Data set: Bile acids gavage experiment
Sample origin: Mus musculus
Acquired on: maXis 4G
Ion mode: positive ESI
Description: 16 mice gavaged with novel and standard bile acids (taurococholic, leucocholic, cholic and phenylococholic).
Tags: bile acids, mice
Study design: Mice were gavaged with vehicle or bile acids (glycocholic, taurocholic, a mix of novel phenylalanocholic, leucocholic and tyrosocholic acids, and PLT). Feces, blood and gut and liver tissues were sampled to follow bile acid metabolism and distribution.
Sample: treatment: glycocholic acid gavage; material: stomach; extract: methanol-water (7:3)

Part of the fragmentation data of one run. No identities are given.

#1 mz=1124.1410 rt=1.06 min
* 132.103 [6]
* 157.132 [3]
* 203.138 [100]
* 204.144 [13]
* 922.017 [15]
* 923.010 [3]

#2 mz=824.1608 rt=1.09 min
* 132.103 [4]
* 185.129 [3]
* 203.139 [55]
* 242.145 [3]
* 621.917 [3]
* 622.027 [100]
* 623.029 [11]

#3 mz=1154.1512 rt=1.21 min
* 153.076 [5]
* 187.148 [9]
* 216.146 [6]
* 229.151 [13]
* 230.148 [6]
* 233.150 [100]
* 234.112 [5]
* 234.153 [16]
* 285.080 [6]
* 403.238 [6]
* 475.234 [6]
* 577.349 [5]
* 866.753 [6]
* 1051.503 [6]

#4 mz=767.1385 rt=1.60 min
* 129.093 [3]
* 146.119 [17]
* 232.133 [4]
* 272.125 [4]
* 425.160 [4]
* 479.224 [4]
* 541.424 [4]
* 546.032 [4]
* 621.940 [5]
* 622.029 [100]
* 623.034 [13]

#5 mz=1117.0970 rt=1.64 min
* 136.082 [6]
* 137.058 [13]
* 179.068 [10]
* 196.095 [100]
* 197.104 [13]
* 198.106 [7]
* 274.194 [4]
* 793.322 [4]
* 922.001 [13]

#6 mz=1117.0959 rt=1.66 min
* 91.064 [4]
* 137.061 [9]
* 137.085 [4]
* 179.072 [23]
* 196.095 [100]
* 197.099 [10]
* 628.292 [4]
* 857.674 [3]
* 880.717 [4]
* 922.016 [8]

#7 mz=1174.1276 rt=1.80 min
* 166.086 [14]
* 207.110 [8]
* 236.084 [6]
* 253.117 [100]
* 254.125 [18]
* 275.106 [8]
* 326.099 [8]
* 922.005 [5]
* 928.845 [5]
* 1041.858 [6]

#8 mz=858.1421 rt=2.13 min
* 164.073 [29]
* 166.087 [46]
* 191.116 [8]
* 203.083 [7]
* 235.111 [32]
* 236.107 [12]
* 237.121 [47]
* 238.129 [9]
* 259.101 [7]
* 529.106 [5]
* 555.067 [7]
* 622.027 [100]
* 622.996 [6]
* 623.036 [10]

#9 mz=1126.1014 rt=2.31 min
* 188.070 [58]
* 189.074 [13]
* 205.095 [100]
* 206.103 [11]
* 300.182 [4]
* 511.254 [3]
* 922.005 [13]
* 923.052 [4]
* 924.030 [3]

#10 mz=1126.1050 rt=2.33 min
* 146.063 [5]
* 188.070 [57]
* 189.073 [4]
* 205.096 [100]
* 206.098 [8]
* 418.058 [4]
* 428.259 [3]
* 922.003 [16]
* 923.057 [3]

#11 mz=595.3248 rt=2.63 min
* 86.099 [20]
* 136.074 [13]
* 147.111 [18]
* 185.164 [100]
* 186.168 [11]
* 201.130 [16]
* 213.156 [53]
* 226.117 [11]
* 229.113 [14]
* 244.161 [18]
* 258.139 [11]
* 260.195 [17]
* 394.157 [12]
* 595.322 [25]

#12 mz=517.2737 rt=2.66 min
* 110.074 [20]
* 186.125 [16]
* 187.108 [12]
* 204.099 [7]
* 214.117 [34]
* 215.137 [100]
* 216.140 [8]
* 230.113 [6]
* 240.101 [7]
* 256.167 [9]
* 301.148 [7]
* 313.187 [10]
* 515.355 [14]
* 517.273 [15]

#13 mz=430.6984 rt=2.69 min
* 86.098 [13]
* 110.071 [21]
* 129.101 [12]
* 136.076 [100]
* 167.091 [8]
* 187.109 [11]
* 195.086 [9]
* 239.102 [18]
* 252.107 [19]
* 309.129 [12]
* 337.194 [9]
* 352.170 [8]
* 380.165 [14]
* 422.213 [13]

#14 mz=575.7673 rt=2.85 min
* 129.104 [6]
* 185.164 [26]
* 187.108 [100]
* 188.111 [7]
* 203.100 [5]
* 213.088 [5]
* 213.124 [4]
* 213.156 [10]
* 217.078 [5]
* 231.095 [4]
* 234.146 [6]
* 296.133 [7]
* 405.192 [5]
* 433.193 [10]

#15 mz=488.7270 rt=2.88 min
* 120.081 [100]
* 121.084 [11]
* 129.103 [14]
* 175.118 [9]
* 177.101 [20]
* 191.115 [13]
* 205.097 [14]
* 219.113 [9]
* 255.144 [24]
* 272.169 [12]
* 276.133 [50]
* 277.132 [9]
* 343.206 [37]
* 458.235 [26]

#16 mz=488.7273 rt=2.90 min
* 86.097 [16]
* 120.082 [100]
* 129.102 [22]
* 171.112 [14]
* 177.103 [25]
* 191.118 [16]
* 245.113 [13]
* 255.148 [14]
* 256.164 [30]
* 257.149 [15]
* 272.165 [17]
* 276.133 [41]
* 343.204 [26]
* 458.236 [14]

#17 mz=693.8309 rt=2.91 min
* 156.078 [57]
* 240.129 [22]
* 255.148 [19]
* 296.131 [26]
* 342.129 [71]
* 360.139 [51]
* 405.198 [32]
* 413.165 [100]
* 423.237 [34]
* 431.181 [18]
* 433.189 [53]
* 494.221 [41]
* 691.412 [33]
* 693.826 [33]

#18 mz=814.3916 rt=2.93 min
* 187.107 [19]
* 212.102 [54]
* 260.160 [18]
* 316.185 [19]
* 325.189 [24]
* 327.130 [19]
* 471.252 [100]
* 555.249 [24]
* 556.233 [16]
* 586.278 [36]
* 651.318 [16]
* 668.328 [38]
* 669.342 [28]
* 814.395 [36]

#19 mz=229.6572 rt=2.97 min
* 84.083 [5]
* 86.099 [9]
* 112.087 [10]
* 115.088 [21]
* 127.092 [6]
* 138.058 [24]
* 139.059 [5]
* 140.081 [5]
* 155.081 [14]
* 180.077 [12]
* 185.101 [7]
* 197.102 [100]
* 198.105 [12]
* 214.129 [17]

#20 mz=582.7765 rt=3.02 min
* 147.077 [5]
* 183.148 [6]
* 201.123 [100]
* 202.126 [11]
* 211.142 [17]
* 244.090 [4]
* 261.118 [9]
* 275.125 [3]
* 296.134 [5]
* 302.168 [3]
* 324.226 [6]
* 374.203 [4]
* 405.198 [7]
* 433.193 [14]

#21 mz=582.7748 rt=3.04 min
* 120.082 [7]
* 129.104 [8]
* 147.079 [5]
* 173.128 [5]
* 183.147 [5]
* 201.122 [100]
* 202.126 [13]
* 211.141 [9]
* 215.138 [5]
* 261.119 [9]
* 296.130 [8]
* 405.193 [11]
* 433.191 [14]
* 532.283 [8]

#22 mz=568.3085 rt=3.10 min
* 86.098 [7]
* 129.102 [21]
* 159.093 [9]
* 185.164 [100]
* 186.167 [9]
* 201.122 [10]
* 204.133 [22]
* 213.160 [33]
* 214.164 [8]
* 244.130 [11]
* 390.217 [9]
* 461.252 [8]
* 532.288 [13]
* 568.311 [9]

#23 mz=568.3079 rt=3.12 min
* 86.099 [22]
* 129.103 [37]
* 130.088 [15]
* 185.163 [100]
* 186.166 [13]
* 199.110 [12]
* 201.123 [21]
* 204.131 [32]
* 213.159 [41]
* 227.104 [18]
* 228.134 [11]
* 328.223 [13]
* 389.126 [13]
* 390.210 [11]

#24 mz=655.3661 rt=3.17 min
* 86.098 [34]
* 129.102 [65]
* 136.074 [24]
* 183.148 [61]
* 189.125 [28]
* 199.108 [63]
* 211.144 [100]
* 229.092 [100]
* 239.112 [54]
* 240.098 [24]
* 257.125 [45]
* 314.171 [56]
* 324.227 [22]
* 399.261 [64]

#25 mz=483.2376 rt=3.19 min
* 110.072 [16]
* 129.104 [15]
* 136.077 [7]
* 173.092 [100]
* 174.093 [8]
* 183.149 [6]
* 195.085 [6]
* 201.123 [8]
* 258.145 [7]
* 309.167 [5]
* 337.161 [18]
* 422.255 [6]
* 423.196 [6]
* 450.244 [6]

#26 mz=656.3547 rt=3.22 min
* 171.151 [12]
* 183.148 [20]
* 211.142 [27]
* 240.099 [12]
* 258.106 [23]
* 314.171 [17]
* 355.160 [14]
* 385.248 [15]
* 399.257 [100]
* 400.265 [14]
* 450.236 [14]
* 468.244 [13]
* 581.330 [19]
* 656.358 [17]

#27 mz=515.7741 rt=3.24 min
* 129.103 [13]
* 130.051 [5]
* 136.075 [10]
* 166.085 [7]
* 189.097 [6]
* 201.122 [6]
* 217.130 [7]
* 243.168 [13]
* 244.168 [5]
* 263.138 [100]
* 264.141 [17]
* 370.216 [8]
* 371.222 [7]
* 469.280 [8]

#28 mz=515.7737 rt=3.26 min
* 129.102 [16]
* 136.077 [18]
* 158.093 [6]
* 159.079 [5]
* 186.087 [5]
* 187.105 [6]
* 215.135 [11]
* 230.127 [5]
* 243.168 [19]
* 244.169 [5]
* 263.137 [100]
* 264.142 [16]
* 370.216 [10]
* 469.291 [10]

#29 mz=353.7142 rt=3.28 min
* 110.072 [60]
* 120.082 [22]
* 129.068 [9]
* 129.102 [13]
* 136.076 [12]
* 141.067 [9]
* 156.077 [100]
* 169.133 [14]
* 183.148 [35]
* 196.142 [27]
* 197.128 [45]
* 211.143 [35]
* 214.154 [22]
* 255.146 [18]

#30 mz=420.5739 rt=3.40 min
* 110.073 [41]
* 120.083 [57]
* 136.079 [22]
* 141.105 [19]
* 159.092 [38]
* 173.128 [26]
* 188.070 [100]
* 197.129 [25]
* 205.097 [33]
* 253.165 [27]
* 270.190 [21]
* 320.127 [28]
* 369.259 [21]
* 371.201 [32]
